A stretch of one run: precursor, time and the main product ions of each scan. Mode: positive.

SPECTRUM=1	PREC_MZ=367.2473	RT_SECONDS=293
{367.2458, 100}
{365.2277, 18}
{229.1463, 9}
{365.1417, 8}
{326.0747, 8}
{122.0691, 8}
{256.1072, 8}
{278.2142, 7}
{107.9706, 7}
{198.7966, 7}
{207.1017, 7}
{321.0626, 7}
{197.1319, 7}
{173.1306, 7}
{289.1415, 7}
{179.0705, 6}
{269.1749, 6}
{307.9296, 6}
{133.0991, 6}
{306.2380, 6}
{306.8967, 6}
{279.1544, 6}
{149.8976, 6}
{352.2594, 6}
{364.8541, 6}
{199.1416, 6}
{149.0992, 6}
{215.9057, 6}

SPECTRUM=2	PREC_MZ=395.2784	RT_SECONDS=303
{395.2757, 100}
{281.1346, 37}
{393.2583, 9}
{282.1396, 5}
{179.0360, 4}
{299.0194, 4}
{349.2703, 4}
{102.0223, 3}
{198.1407, 3}
{278.1613, 3}
{297.7852, 3}
{314.1498, 3}
{347.3907, 3}
{185.1378, 3}
{189.1319, 3}
{356.1667, 3}
{361.1459, 3}
{375.2488, 3}
{226.1283, 3}
{258.1084, 3}
{270.1503, 3}
{325.1593, 3}
{339.1895, 3}
{380.2509, 3}
{195.1237, 3}
{261.1486, 3}
{329.9284, 3}
{295.1479, 3}

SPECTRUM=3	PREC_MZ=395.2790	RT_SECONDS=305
{395.2765, 100}
{281.1368, 8}
{379.2522, 6}
{258.1084, 5}
{303.9543, 4}
{251.0617, 4}
{310.2779, 4}
{109.1049, 4}
{271.9557, 4}
{332.2204, 4}
{343.6798, 4}
{152.9469, 4}
{163.1139, 4}
{240.1269, 4}
{331.1876, 4}
{337.1471, 3}
{175.1453, 3}
{296.2587, 3}
{393.1447, 3}
{185.0538, 3}
{268.1617, 3}
{315.8418, 3}
{195.1126, 3}
{234.1382, 3}
{393.2668, 3}
{156.0441, 3}
{169.1032, 3}
{183.1230, 3}

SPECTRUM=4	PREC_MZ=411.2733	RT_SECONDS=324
{411.2725, 100}
{309.1660, 40}
{310.1702, 19}
{156.0372, 19}
{268.1623, 18}
{297.2115, 15}
{371.1590, 14}
{280.1596, 13}
{300.1215, 12}
{386.9905, 11}
{173.0204, 11}
{197.0430, 11}
{317.1127, 10}
{337.1959, 10}
{381.0504, 10}
{152.9787, 10}
{343.9748, 10}
{400.0428, 10}
{382.4581, 10}
{189.1618, 10}
{261.0712, 10}
{281.1258, 10}
{323.1773, 10}
{373.1641, 10}
{161.1218, 9}
{290.1513, 9}
{321.9655, 9}
{369.0786, 9}

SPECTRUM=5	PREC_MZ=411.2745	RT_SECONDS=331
{411.2726, 100}
{309.1667, 19}
{268.1636, 16}
{156.0380, 12}
{169.0464, 11}
{297.1665, 8}
{283.1522, 7}
{393.2601, 6}
{310.1703, 4}
{269.1659, 3}
{300.1529, 3}
{239.1243, 3}
{284.1562, 3}
{211.0917, 2}
{267.1591, 2}
{225.1099, 2}
{183.0640, 2}
{188.0273, 2}
{226.1140, 2}
{394.2619, 2}
{279.1511, 2}
{311.1783, 1}
{237.1430, 1}
{311.2284, 1}
{409.2595, 1}
{240.1263, 1}
{170.0534, 1}
{409.2029, 1}

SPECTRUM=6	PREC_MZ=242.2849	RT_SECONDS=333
{242.2827, 100}
{214.1225, 13}
{163.0729, 5}
{175.0634, 5}
{189.0714, 5}
{200.0924, 5}
{131.0007, 4}
{223.1272, 4}
{208.0875, 4}
{173.0128, 4}
{180.9450, 4}
{158.0218, 4}
{184.0748, 4}
{225.0787, 4}
{187.0803, 4}
{123.1158, 4}
{199.0661, 4}
{240.1174, 4}
{172.0690, 3}
{153.1265, 3}
{177.8182, 3}
{208.9871, 3}

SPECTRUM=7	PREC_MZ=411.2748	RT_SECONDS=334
{411.2724, 100}
{309.1672, 78}
{310.1708, 10}
{393.2590, 4}
{268.1630, 4}
{297.1675, 3}
{239.1267, 3}
{311.1750, 2}
{394.2659, 2}
{409.2639, 2}
{169.0471, 2}
{283.1458, 2}
{253.1443, 2}

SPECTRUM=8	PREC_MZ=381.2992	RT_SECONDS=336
{381.2971, 100}
{379.2462, 20}
{295.1497, 18}
{267.1610, 14}
{224.9147, 13}
{297.9706, 12}
{302.1249, 12}
{252.0656, 12}
{315.1984, 11}
{114.0940, 11}
{226.1043, 11}
{269.0456, 11}
{243.1713, 11}
{379.2733, 11}
{135.0500, 10}
{291.1118, 10}
{157.9994, 10}
{221.0777, 10}
{362.8575, 10}
{293.8621, 10}
{334.8924, 10}
{201.0453, 10}
{293.8962, 9}
{345.2498, 9}
{363.1912, 9}
{107.0841, 9}
{169.0520, 9}
{206.1085, 9}

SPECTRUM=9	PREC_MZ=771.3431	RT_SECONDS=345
{771.3415, 100}
{395.1583, 20}
{299.1127, 17}
{295.1206, 14}
{572.2474, 14}
{496.2396, 13}
{282.1693, 13}
{761.3742, 13}
{413.2356, 13}
{267.0908, 12}
{715.5580, 12}
{195.0597, 12}
{209.0969, 12}
{769.4293, 12}
{231.0545, 11}
{223.1202, 11}
{301.1090, 11}
{355.1874, 11}
{229.0952, 11}
{274.1563, 11}
{716.7085, 11}
{724.3643, 11}
{263.0887, 10}
{381.1544, 10}
{463.2814, 10}
{611.6938, 10}
{619.8032, 10}
{163.1140, 10}

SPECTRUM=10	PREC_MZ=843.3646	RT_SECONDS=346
{843.3585, 100}
{481.2044, 19}
{385.1429, 18}
{453.1658, 16}
{653.2582, 13}
{395.1679, 12}
{558.2265, 12}
{482.2034, 12}
{120.9853, 11}
{390.8806, 10}
{367.1394, 9}
{713.4077, 9}
{412.2767, 9}
{429.1359, 9}
{702.7150, 9}
{391.2387, 9}
{644.2499, 9}
{710.6832, 9}
{739.3128, 9}
{740.3655, 9}
{708.1016, 9}
{729.2031, 9}
{155.0909, 9}
{370.7632, 9}
{647.4001, 9}
{841.4177, 9}
{355.2207, 8}
{709.9352, 8}

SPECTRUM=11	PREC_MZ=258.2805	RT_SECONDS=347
{258.2788, 100}
{131.0020, 9}
{219.0965, 8}
{256.2641, 7}
{141.0588, 7}
{256.3129, 6}
{137.0837, 6}
{169.0332, 5}
{226.1191, 5}
{181.0950, 5}
{241.1208, 5}
{172.0691, 5}
{177.0891, 5}
{181.0093, 5}
{195.1792, 5}
{252.9575, 5}
{93.0322, 5}
{117.0121, 5}
{233.1098, 5}
{155.0685, 5}
{186.9184, 5}
{135.0003, 4}
{167.9146, 4}
{165.1714, 4}
{208.1765, 4}
{218.9461, 4}
{229.0683, 4}
{255.1748, 4}

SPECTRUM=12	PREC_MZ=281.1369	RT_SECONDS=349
{281.1358, 100}
{279.1613, 11}
{279.1872, 11}
{251.1468, 10}
{265.1520, 9}
{181.1219, 9}
{197.0774, 9}
{203.0368, 9}
{146.1589, 9}
{221.1191, 8}
{169.0462, 8}
{134.9398, 7}
{219.1171, 7}
{223.1422, 7}
{151.1161, 7}
{213.0203, 7}
{278.9097, 7}
{153.1266, 7}
{208.9469, 7}
{212.0917, 7}
{135.0523, 7}
{173.0365, 7}
{219.1745, 7}
{163.0781, 6}
{211.0987, 6}
{264.8960, 6}
{279.1014, 6}
{255.8940, 6}

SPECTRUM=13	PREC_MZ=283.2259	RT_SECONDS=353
{283.2225, 100}
{244.1344, 7}
{218.0931, 6}
{180.0815, 6}
{242.0924, 6}
{278.1779, 6}
{233.1313, 6}
{175.1189, 5}
{249.1480, 5}
{197.1362, 5}
{215.0966, 5}
{262.7109, 5}
{281.2993, 5}
{280.1965, 5}
{191.0720, 5}
{281.1346, 5}
{105.0662, 4}
{157.1275, 4}
{166.9721, 4}
{222.0110, 4}
{258.2747, 4}
{281.0962, 4}
{121.1057, 4}
{252.9516, 4}
{216.0170, 4}
{262.1402, 4}
{185.1296, 4}
{279.1976, 4}

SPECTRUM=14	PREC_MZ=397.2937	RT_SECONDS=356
{397.2914, 100}
{299.1619, 39}
{199.0751, 24}
{379.2858, 20}
{395.2720, 15}
{323.2210, 11}
{113.0357, 10}
{395.7439, 10}
{169.0205, 9}
{380.2802, 9}
{282.2127, 9}
{349.1255, 9}
{283.1900, 8}
{217.0804, 8}
{381.3347, 8}
{395.4074, 8}
{361.2105, 8}
{98.0336, 7}
{239.1566, 7}
{208.1428, 7}
{358.4017, 7}
{165.0208, 7}
{254.1819, 7}
{337.1767, 7}
{267.1493, 7}
{307.8184, 7}
{317.2169, 7}
{159.1224, 7}

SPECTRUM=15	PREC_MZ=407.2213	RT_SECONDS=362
{407.2183, 100}
{405.1751, 8}
{347.2006, 8}
{367.1880, 7}
{257.1017, 6}
{192.0937, 6}
{279.1476, 6}
{380.7199, 6}
{328.1840, 5}
{401.1794, 5}
{112.0831, 5}
{136.0787, 5}
{365.6793, 5}
{283.1590, 5}
{292.1412, 5}
{292.9021, 5}
{45.9018, 5}
{156.0389, 5}
{288.1678, 5}
{293.2308, 5}
{331.1920, 5}
{238.1181, 4}
{312.9123, 4}
{329.2557, 4}
{336.8616, 4}
{342.7428, 4}
{366.2352, 4}
{349.1804, 4}

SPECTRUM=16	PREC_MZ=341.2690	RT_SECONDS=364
{341.2648, 100}
{339.2500, 15}
{263.1228, 10}
{339.2075, 9}
{268.9508, 7}
{223.1064, 6}
{225.1206, 6}
{276.1003, 6}
{273.1417, 6}
{236.1493, 6}
{262.1400, 6}
{159.0772, 5}
{293.1390, 5}
{163.0755, 5}
{231.2144, 5}
{225.0878, 5}
{247.1162, 5}
{265.0093, 5}
{285.1689, 5}
{323.1380, 5}
{135.0476, 5}
{219.1347, 5}
{302.2077, 5}
{205.1237, 5}
{238.9346, 4}
{243.1463, 4}
{281.8813, 4}
{141.1282, 4}

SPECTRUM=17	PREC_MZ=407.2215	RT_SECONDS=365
{407.2188, 100}
{347.1975, 7}
{258.1497, 7}
{388.2482, 7}
{350.2152, 6}
{200.0726, 6}
{169.0512, 5}
{341.1456, 5}
{344.9277, 5}
{267.1129, 5}
{298.2280, 5}
{261.2223, 5}
{350.1854, 5}
{387.1744, 5}
{229.0224, 5}
{331.0424, 5}
{335.1798, 5}
{348.2031, 5}
{363.2462, 5}
{208.0070, 5}
{309.1955, 5}
{239.1776, 4}
{270.0812, 4}
{312.1419, 4}
{403.0538, 4}
{195.1235, 4}
{299.9869, 4}
{387.2578, 4}

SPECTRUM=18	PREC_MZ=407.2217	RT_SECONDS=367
{407.2188, 100}
{351.1620, 18}
{391.2581, 17}
{284.9974, 15}
{359.1609, 13}
{387.2455, 13}
{347.1910, 13}
{389.2154, 12}
{405.2669, 12}
{329.2523, 12}
{107.0872, 12}
{405.1638, 12}
{296.1008, 11}
{404.3576, 11}
{379.0598, 11}
{353.1826, 10}
{318.1235, 10}
{169.0435, 10}
{251.2002, 10}
{325.2414, 10}
{403.2604, 10}
{247.1005, 9}
{370.2418, 9}
{398.9289, 9}
{223.1420, 9}
{357.1699, 9}
{183.1174, 9}
{280.1629, 9}

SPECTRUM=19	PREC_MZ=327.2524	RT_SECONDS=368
{327.2509, 100}
{264.1678, 6}
{143.0881, 6}
{291.1457, 6}
{173.1386, 6}
{199.0438, 5}
{197.1892, 5}
{187.1471, 5}
{189.1291, 5}
{277.9422, 5}
{279.2811, 5}
{113.0949, 5}
{197.1333, 5}
{211.0872, 5}
{235.2145, 5}
{268.0186, 5}
{120.9897, 4}
{302.0938, 4}
{313.1699, 4}
{325.2633, 4}
{147.0795, 4}
{205.1581, 4}
{311.1128, 4}
{219.8543, 4}
{249.0443, 4}
{325.1879, 4}
{159.1147, 4}
{211.1219, 4}

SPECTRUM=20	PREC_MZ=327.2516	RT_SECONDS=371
{327.2491, 100}
{288.1611, 11}
{237.2177, 10}
{294.6879, 8}
{182.1007, 8}
{263.9022, 8}
{173.1332, 7}
{285.2897, 7}
{91.0539, 7}
{156.0887, 7}
{276.9407, 7}
{271.9783, 6}
{268.1482, 6}
{145.1067, 5}
{215.0262, 5}
{263.1397, 5}
{139.0410, 5}
{307.1929, 5}
{325.2269, 5}
{294.2815, 5}
{223.0917, 4}

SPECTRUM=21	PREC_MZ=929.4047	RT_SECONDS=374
{929.3934, 100}
{567.2414, 27}
{643.2453, 19}
{653.2663, 14}
{99.0449, 12}
{834.7454, 12}
{222.0138, 12}
{568.2578, 12}
{281.0952, 12}
{468.7329, 11}
{481.2041, 11}
{158.9643, 11}
{881.9554, 11}
{601.1991, 10}
{394.8452, 10}
{540.2361, 10}
{395.1663, 10}
{471.1827, 10}
{821.2695, 10}
{431.1213, 9}
{341.2672, 9}
{373.1276, 9}
{482.2047, 9}
{379.2074, 9}
{510.1895, 9}
{572.0608, 9}
{769.6165, 9}
{813.7351, 9}

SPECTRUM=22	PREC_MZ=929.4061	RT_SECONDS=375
{929.4013, 100}
{557.2189, 28}
{481.2064, 27}
{471.1842, 18}
{299.1100, 17}
{395.1712, 16}
{567.2391, 16}
{281.0977, 16}
{625.2648, 15}
{309.1329, 14}
{367.1366, 14}
{384.9736, 12}
{453.1729, 11}
{740.3198, 11}
{739.3115, 10}
{654.2792, 10}
{510.1768, 10}
{791.5093, 10}
{360.2240, 10}
{472.1766, 9}
{653.2848, 9}
{730.3030, 9}
{369.0602, 9}
{727.4531, 9}
{451.2357, 9}
{159.1124, 9}
{628.7943, 8}
{245.1620, 8}

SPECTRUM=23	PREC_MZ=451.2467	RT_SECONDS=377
{451.2462, 100}
{392.2257, 7}
{302.1427, 7}
{418.8584, 6}
{422.6592, 6}
{93.0727, 5}
{449.3625, 5}
{391.2267, 5}
{449.3123, 5}
{344.3005, 5}
{365.2086, 5}
{400.0597, 5}
{419.2448, 5}
{159.1149, 4}
{409.1514, 4}
{133.0845, 4}
{155.1010, 4}
{302.2153, 4}
{380.1893, 4}
{427.2257, 4}
{448.2138, 4}
{449.4549, 4}
{328.9138, 4}
{410.8198, 4}
{277.1188, 4}
{241.1121, 4}
{259.1170, 4}
{370.8864, 4}

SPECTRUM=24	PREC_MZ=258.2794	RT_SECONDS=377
{258.2787, 100}
{256.2975, 29}
{219.0968, 7}
{256.2065, 7}
{225.1539, 7}
{234.9572, 6}
{236.9610, 6}
{240.2722, 5}
{231.1393, 5}
{165.1616, 5}
{229.0772, 5}
{189.1622, 5}
{154.1334, 5}
{201.1472, 5}
{216.9339, 5}
{236.9396, 4}
{127.1458, 4}
{180.9642, 4}
{256.2624, 4}

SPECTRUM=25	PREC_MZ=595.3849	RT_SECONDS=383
{595.3796, 100}
{181.1245, 12}
{485.7501, 11}
{409.7023, 11}
{593.3605, 11}
{587.8005, 10}
{588.7949, 10}
{328.2492, 10}
{287.1554, 9}
{392.8582, 9}
{480.3085, 9}
{483.3342, 9}
{572.2939, 9}
{301.1534, 9}
{342.6915, 9}
{357.1757, 9}
{411.1579, 9}
{593.3032, 9}
{143.0880, 9}
{307.0920, 9}
{496.2064, 9}
{482.9599, 9}
{501.0596, 8}
{263.1173, 8}
{311.1639, 8}
{412.7171, 8}
{538.8306, 8}
{592.3500, 8}

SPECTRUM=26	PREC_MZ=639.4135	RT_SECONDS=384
{639.4064, 100}
{181.1323, 5}
{487.0840, 4}
{251.0708, 4}
{365.1504, 4}
{301.1910, 4}
{384.2386, 4}
{542.2820, 4}
{431.3976, 4}
{616.7726, 4}
{580.7567, 4}
{610.7472, 4}
{200.1063, 4}
{597.3443, 4}
{636.7365, 4}
{429.1187, 3}
{500.3064, 3}
{269.1268, 3}
{109.1005, 3}
{358.2877, 3}
{363.2892, 3}
{606.7941, 3}
{279.0478, 3}
{368.6654, 3}
{560.2351, 3}
{283.1723, 3}
{359.1735, 3}
{435.2590, 3}

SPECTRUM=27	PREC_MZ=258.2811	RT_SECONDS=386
{258.2776, 100}
{256.2976, 13}
{219.0943, 13}
{178.9879, 10}
{179.1104, 8}
{244.9714, 8}
{210.9424, 7}
{165.1637, 7}
{178.1103, 7}
{214.9154, 7}
{238.0831, 7}
{192.1463, 7}
{228.1017, 7}
{243.9041, 7}
{256.2657, 7}
{226.1281, 6}
{98.9775, 6}
{214.9359, 6}
{236.9225, 6}
{197.0186, 6}
{233.0581, 6}
{137.0347, 6}
{200.9238, 6}
{234.9183, 6}
{103.9511, 5}
{133.0452, 5}
{218.9520, 5}
{188.9813, 5}

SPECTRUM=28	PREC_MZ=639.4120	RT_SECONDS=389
{639.4065, 100}
{566.4347, 5}
{623.3065, 4}
{636.4507, 4}
{158.9672, 4}
{451.2331, 4}
{141.0907, 4}
{196.9492, 4}
{209.1574, 4}
{472.0187, 4}
{255.1690, 4}
{372.1485, 4}
{493.3475, 4}
{590.1443, 4}
{183.0613, 3}
{314.2526, 3}
{459.1695, 3}
{483.2102, 3}
{195.0823, 3}
{109.0967, 3}
{331.1990, 3}
{589.7625, 3}
{368.1891, 3}
{433.1950, 3}
{353.0975, 3}
{391.2669, 3}
{461.8133, 3}
{490.8529, 3}

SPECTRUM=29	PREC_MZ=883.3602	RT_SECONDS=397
{883.3568, 100}
{367.1335, 19}
{453.1763, 18}
{540.2147, 14}
{625.2535, 14}
{711.2668, 13}
{419.1754, 11}
{539.2029, 11}
{281.0995, 9}
{797.3205, 9}
{454.1805, 7}
{541.2020, 7}
{713.3492, 7}
{861.7047, 6}
{207.0983, 6}
{221.0156, 6}
{461.1925, 6}
{539.2836, 6}
{574.0667, 6}
{626.2466, 6}
{248.1468, 6}
{295.1584, 6}
{309.1814, 6}
{403.1821, 6}
{613.2444, 6}
{680.3928, 6}
{301.0948, 6}
{483.2401, 6}

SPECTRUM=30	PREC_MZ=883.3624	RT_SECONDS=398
{883.3555, 100}
{281.1017, 20}
{453.1729, 18}
{625.2552, 17}
{367.1397, 15}
{559.2191, 10}
{539.2076, 10}
{558.3205, 9}
{211.0901, 8}
{627.2723, 8}
{780.6439, 8}
{221.1163, 7}
{203.1504, 7}
{441.2849, 7}
{454.2011, 7}
{605.3204, 7}
{834.9240, 7}
{879.4869, 7}
{711.2725, 7}
{163.0833, 7}
{355.1495, 7}
{550.7792, 7}
{797.3269, 7}
{880.4454, 7}
{196.0618, 7}
{507.2539, 7}
{295.1628, 6}
{359.0950, 6}

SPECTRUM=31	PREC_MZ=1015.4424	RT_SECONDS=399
{1015.4364, 100}
{453.1696, 25}
{653.2776, 23}
{643.2513, 19}
{739.3090, 19}
{901.3806, 18}
{567.2396, 15}
{557.2126, 13}
{644.2559, 13}
{367.1309, 12}
{281.0980, 10}
{729.2897, 10}
{282.0987, 10}
{626.2505, 10}
{911.3981, 10}
{825.3450, 9}
{471.1933, 9}
{163.0756, 8}
{395.1673, 8}
{826.3469, 8}
{740.3284, 8}
{211.1334, 7}
{333.1718, 7}
{481.2043, 7}
{159.1197, 7}
{664.4556, 7}
{223.0976, 7}
{705.5457, 7}

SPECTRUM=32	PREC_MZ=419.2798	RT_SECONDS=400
{419.2746, 100}
{401.3517, 7}
{379.3117, 7}
{399.3345, 6}
{374.2970, 6}
{379.0172, 6}
{210.1222, 6}
{373.1658, 6}
{245.1147, 5}
{358.1824, 5}
{281.0668, 5}
{225.0907, 5}
{333.2224, 5}
{350.8880, 5}
{347.0750, 5}
{388.2875, 5}
{306.1370, 5}
{355.2975, 5}
{363.6651, 5}
{149.0921, 5}
{131.0895, 4}
{181.0146, 4}
{370.8625, 4}
{319.2107, 4}
{403.2377, 4}
{253.1947, 4}
{257.2359, 4}
{314.2024, 4}

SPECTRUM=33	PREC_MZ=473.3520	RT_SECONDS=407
{322.2254, 100}
{322.7301, 61}
{323.2349, 32}
{359.2089, 23}
{223.0463, 13}
{377.2256, 12}
{325.2276, 11}
{217.1301, 9}
{331.7422, 9}
{333.1975, 9}
{436.2239, 9}
{252.1637, 9}
{130.9963, 8}
{217.0862, 8}
{354.1864, 8}
{274.1133, 8}
{178.1159, 8}
{214.1258, 8}
{385.7001, 8}
{446.3669, 8}
{103.0724, 7}
{325.6764, 7}
{454.3243, 7}
{322.6735, 7}
{149.0097, 7}
{303.1874, 7}
{343.2264, 7}
{455.2878, 7}

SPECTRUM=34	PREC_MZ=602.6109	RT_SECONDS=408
{270.3149, 100}
{271.3173, 36}
{602.6099, 12}
{292.9855, 10}
{310.1372, 9}
{396.2301, 9}
{596.7949, 9}
{564.1143, 9}
{243.1399, 9}
{220.0724, 8}
{243.1647, 8}
{336.2920, 8}
{412.1469, 8}
{145.0995, 8}
{231.0660, 8}
{418.8815, 8}
{434.7319, 8}
{553.2661, 8}
{263.0945, 8}
{264.1156, 8}
{223.8590, 8}
{330.9192, 8}
{332.2347, 8}
{237.0768, 7}
{241.9434, 7}
{324.2800, 7}
{429.3333, 7}
{309.2020, 7}

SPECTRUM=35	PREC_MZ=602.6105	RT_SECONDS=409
{270.3141, 100}
{271.3165, 32}
{307.1302, 9}
{311.1475, 9}
{187.1197, 9}
{572.2994, 9}
{599.8329, 8}
{602.6185, 8}
{223.1331, 8}
{225.0757, 8}
{379.1721, 8}
{229.1880, 8}
{497.2973, 8}
{170.0749, 7}
{177.1314, 7}
{211.2055, 7}
{225.0399, 7}
{557.1682, 7}
{580.8241, 7}
{447.0308, 7}
{475.2531, 7}
{221.0479, 7}
{538.2206, 7}
{113.1350, 7}
{371.1614, 7}
{369.2467, 7}
{509.2544, 7}
{523.2275, 7}

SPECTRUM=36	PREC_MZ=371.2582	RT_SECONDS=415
{371.2537, 100}
{369.2599, 24}
{195.1316, 7}
{270.3177, 5}
{320.6664, 4}
{323.1339, 4}
{227.0805, 4}
{308.8520, 4}
{324.3300, 4}
{239.1651, 4}
{301.2117, 3}
{337.7936, 3}
{367.2908, 3}
{164.9896, 3}
{340.1718, 3}
{341.2299, 3}
{179.1821, 3}
{327.7117, 3}
{138.0920, 3}
{185.0835, 3}
{187.0569, 3}
{336.3247, 3}
{337.2378, 3}
{355.1300, 3}
{287.7455, 3}
{313.6766, 3}
{354.3840, 3}
{105.0741, 3}

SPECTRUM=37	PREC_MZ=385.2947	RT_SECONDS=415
{385.2905, 100}
{121.0523, 9}
{382.7419, 9}
{369.2808, 8}
{370.0079, 8}
{383.2309, 8}
{383.2814, 8}
{245.1300, 8}
{317.1619, 8}
{325.1370, 8}
{178.9957, 7}
{277.1293, 7}
{100.0714, 7}
{227.0565, 7}
{345.0383, 7}
{99.0031, 7}
{241.9309, 7}
{217.1648, 6}
{367.2336, 6}
{310.8770, 6}
{303.1821, 5}

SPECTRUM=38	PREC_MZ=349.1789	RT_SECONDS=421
{333.2978, 100}
{151.0959, 77}
{349.1756, 51}
{334.2994, 22}
{133.0856, 14}
{226.1793, 13}
{113.1286, 8}
{320.9021, 8}
{105.0742, 7}
{302.8966, 7}
{164.1549, 6}
{168.0022, 6}
{248.9028, 6}
{347.2146, 6}
{338.2331, 5}
{333.7094, 5}
{165.0742, 5}
{259.1964, 5}
{109.0975, 5}
{338.7131, 5}
{135.1239, 5}
{152.0938, 5}
{236.9329, 5}
{292.7097, 5}
{296.1967, 5}
{175.1082, 5}
{161.1243, 4}
{167.0671, 4}

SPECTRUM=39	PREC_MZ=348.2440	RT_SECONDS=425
{348.2410, 100}
{311.1879, 11}
{333.2995, 11}
{131.0021, 10}
{329.2010, 9}
{293.1784, 9}
{135.1124, 8}
{312.1901, 7}
{230.1335, 6}
{112.0243, 6}
{151.0942, 6}
{219.2113, 6}
{334.3015, 5}
{237.2205, 4}
{329.2652, 4}
{328.2404, 3}
{306.6877, 3}
{314.2414, 3}
{294.1830, 3}
{291.2509, 3}
{273.2043, 3}
{240.1422, 3}
{149.0109, 3}
{331.2020, 3}
{182.1143, 3}
{193.1160, 3}
{200.7941, 3}
{274.1888, 3}

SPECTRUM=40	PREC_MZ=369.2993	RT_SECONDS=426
{369.2970, 100}
{348.2418, 46}
{348.7448, 39}
{349.2415, 17}
{367.2785, 16}
{230.1336, 9}
{293.1817, 8}
{350.2628, 6}
{131.0034, 5}
{350.2341, 5}
{265.1261, 5}
{265.1592, 5}
{134.9945, 5}
{311.1891, 5}
{149.0120, 5}
{239.1470, 5}
{153.9848, 5}
{201.0907, 4}
{297.2426, 4}
{158.9690, 4}
{208.1335, 4}
{300.3734, 4}
{282.2758, 4}
{352.8575, 4}
{329.1911, 4}
{341.2378, 4}
{367.2140, 4}
{212.0337, 4}

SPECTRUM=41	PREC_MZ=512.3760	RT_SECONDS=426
{348.2416, 100}
{348.7426, 51}
{512.3733, 23}
{311.1872, 21}
{349.2455, 17}
{293.1801, 14}
{223.0488, 10}
{350.2600, 10}
{230.1339, 7}
{349.7473, 6}
{327.1468, 6}
{350.7694, 5}
{330.2078, 5}
{367.2069, 4}
{112.0282, 4}
{351.2635, 4}
{186.1133, 4}
{348.3210, 4}
{294.1794, 4}
{294.2067, 3}
{346.9566, 3}
{349.7129, 3}
{101.1356, 3}
{121.0290, 3}
{141.1424, 3}
{347.2240, 3}
{205.0925, 3}
{230.0840, 3}

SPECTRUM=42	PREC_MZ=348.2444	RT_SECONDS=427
{348.2415, 100}
{293.1783, 18}
{311.1877, 12}
{333.2989, 10}
{230.1335, 6}
{151.0956, 6}
{312.1874, 6}
{294.1782, 5}
{329.2664, 5}
{223.0496, 4}
{238.2244, 4}
{329.2001, 4}
{131.0014, 4}
{270.3168, 4}
{237.2195, 4}
{219.2102, 3}
{95.0831, 2}
{330.2058, 2}
{334.3133, 2}
{114.0259, 2}
{328.2527, 2}
{149.0085, 2}
{232.1292, 2}
{330.2693, 2}
{116.0303, 2}
{307.2222, 2}
{140.1369, 2}
{239.1438, 2}

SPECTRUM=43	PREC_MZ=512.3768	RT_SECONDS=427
{348.2413, 100}
{348.7428, 42}
{311.1888, 23}
{512.3730, 14}
{293.1794, 11}
{349.2417, 11}
{223.0504, 9}
{230.1355, 9}
{312.1941, 7}
{131.0002, 7}
{329.1987, 6}
{112.0269, 6}
{349.7449, 5}
{368.7540, 5}
{348.4213, 4}
{149.0103, 4}
{193.1142, 4}
{369.2638, 4}
{350.2505, 4}
{237.2185, 4}
{493.7310, 4}
{195.1291, 3}
{295.1837, 3}
{137.1419, 3}
{152.0693, 3}
{220.2320, 3}
{113.0292, 3}
{204.1357, 3}

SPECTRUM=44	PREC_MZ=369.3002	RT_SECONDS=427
{369.2970, 100}
{348.2411, 31}
{367.2832, 15}
{348.7449, 15}
{349.2460, 9}
{293.1744, 7}
{311.1902, 7}
{367.1945, 5}
{130.9984, 4}
{367.1371, 4}
{310.1899, 4}
{262.1592, 3}
{289.0979, 3}
{149.0168, 3}
{230.1356, 2}
{314.1919, 2}
{340.2530, 2}
{349.7425, 2}
{359.7738, 2}
{133.0038, 2}
{151.1429, 2}
{197.0773, 2}
{293.2003, 2}
{293.8380, 2}
{313.2119, 2}
{350.2600, 2}
{351.9158, 2}
{324.7320, 2}

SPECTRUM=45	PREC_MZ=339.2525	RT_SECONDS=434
{339.2493, 100}
{309.1757, 15}
{186.0947, 10}
{202.1444, 8}
{184.0640, 6}
{252.1696, 6}
{280.9931, 6}
{173.0547, 6}
{313.1696, 6}
{249.0975, 5}
{293.1866, 5}
{159.0869, 5}
{337.1176, 5}
{303.1772, 5}
{227.1798, 5}
{292.9005, 5}
{327.1864, 5}
{310.1829, 5}

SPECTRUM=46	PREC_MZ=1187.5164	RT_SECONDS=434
{1187.5088, 100}
{911.3773, 12}
{625.2428, 10}
{385.1443, 10}
{999.4273, 9}
{567.2443, 9}
{497.3329, 8}
{902.3757, 8}
{730.3048, 8}
{395.1693, 7}
{264.1416, 7}
{273.1877, 7}
{233.0793, 7}
{277.0567, 7}
{395.3077, 7}
{401.6526, 7}
{445.2232, 7}
{739.3267, 7}
{463.3232, 7}
{539.1908, 7}
{626.2452, 7}
{653.2739, 7}
{617.4356, 6}
{705.3179, 6}
{217.1240, 6}
{495.2323, 6}
{866.3903, 6}
{377.1287, 6}

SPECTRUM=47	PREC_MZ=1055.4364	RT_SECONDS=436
{1055.4271, 100}
{797.3015, 15}
{625.2517, 12}
{1053.5763, 11}
{626.2610, 11}
{539.2119, 10}
{367.1363, 10}
{969.4023, 9}
{314.2733, 9}
{516.1004, 9}
{201.0933, 9}
{373.2238, 9}
{637.3669, 8}
{611.3239, 8}
{183.0691, 8}
{482.8421, 8}
{291.1526, 8}
{740.4631, 8}
{299.1261, 7}
{691.4645, 7}
{158.9716, 7}
{236.1342, 7}
{349.1066, 7}
{414.2229, 7}
{797.3706, 7}
{741.2703, 7}
{440.2819, 7}
{732.4477, 7}

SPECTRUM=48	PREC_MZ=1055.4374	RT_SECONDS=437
{1055.4254, 100}
{367.1304, 22}
{625.2508, 13}
{883.3599, 12}
{281.1025, 11}
{839.2775, 10}
{711.2899, 10}
{741.3734, 10}
{617.1644, 10}
{539.2077, 10}
{846.7263, 10}
{1047.2002, 9}
{350.1189, 9}
{433.1530, 9}
{191.1050, 9}
{321.2127, 9}
{301.1433, 9}
{1007.5284, 9}
{599.3123, 8}
{613.7722, 8}
{965.2434, 8}
{373.1047, 8}
{249.1166, 8}
{197.1055, 8}
{453.1679, 8}
{161.1017, 8}
{171.1254, 8}
{545.2075, 7}

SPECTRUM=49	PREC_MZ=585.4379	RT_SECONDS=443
{585.4320, 100}
{122.0558, 1}
{469.1762, 1}
{583.3575, 1}
{272.0110, 1}
{360.1738, 1}
{510.7374, 1}
{193.1323, 1}
{543.3068, 1}
{386.2231, 1}
{567.3096, 1}
{581.3876, 1}
{227.1016, 1}
{328.2525, 1}
{364.8272, 1}
{237.0920, 1}
{237.1748, 1}
{409.6696, 1}
{523.4048, 1}
{563.4195, 1}
{231.1355, 1}
{273.1414, 1}
{286.1509, 1}
{302.2143, 1}
{344.2773, 1}
{583.0228, 1}
{352.1956, 1}
{499.2519, 1}

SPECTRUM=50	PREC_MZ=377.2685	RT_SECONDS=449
{377.2656, 100}
{183.1259, 7}
{336.7421, 7}
{355.7203, 7}
{289.8774, 6}
{145.9475, 6}
{167.0829, 6}
{289.1561, 6}
{374.7563, 6}
{335.2499, 6}
{232.9280, 5}
{291.1631, 5}
{338.2192, 5}
{301.2093, 5}
{119.0883, 5}
{139.0132, 5}
{375.2843, 5}
{361.3090, 5}
{375.2303, 5}
{323.1887, 5}
{163.1419, 4}
{211.0672, 4}
{259.1298, 4}
{337.2317, 4}
{357.3212, 4}

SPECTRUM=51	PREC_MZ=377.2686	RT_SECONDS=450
{377.2659, 100}
{159.1396, 3}
{256.1263, 3}
{317.2836, 2}
{363.3046, 2}
{299.9008, 2}
{317.6658, 2}
{375.1755, 2}
{334.1240, 2}
{374.3009, 2}
{308.9153, 2}
{195.0957, 2}
{318.2869, 2}
{375.3076, 2}
{183.1093, 2}
{239.1530, 2}
{329.1729, 2}
{375.2426, 2}
{106.9164, 2}
{359.3179, 2}
{374.7554, 2}
{154.0860, 2}
{333.2385, 2}
{223.0023, 2}
{311.1792, 2}
{331.1764, 2}
{335.1617, 2}
{134.0848, 2}

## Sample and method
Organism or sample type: Cyanobacteria
Instrument: maXis
Preparation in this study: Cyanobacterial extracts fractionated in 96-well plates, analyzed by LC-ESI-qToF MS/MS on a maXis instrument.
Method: LC-ESI-qToF MS/MS, maXis
Title: Cyanobacteria
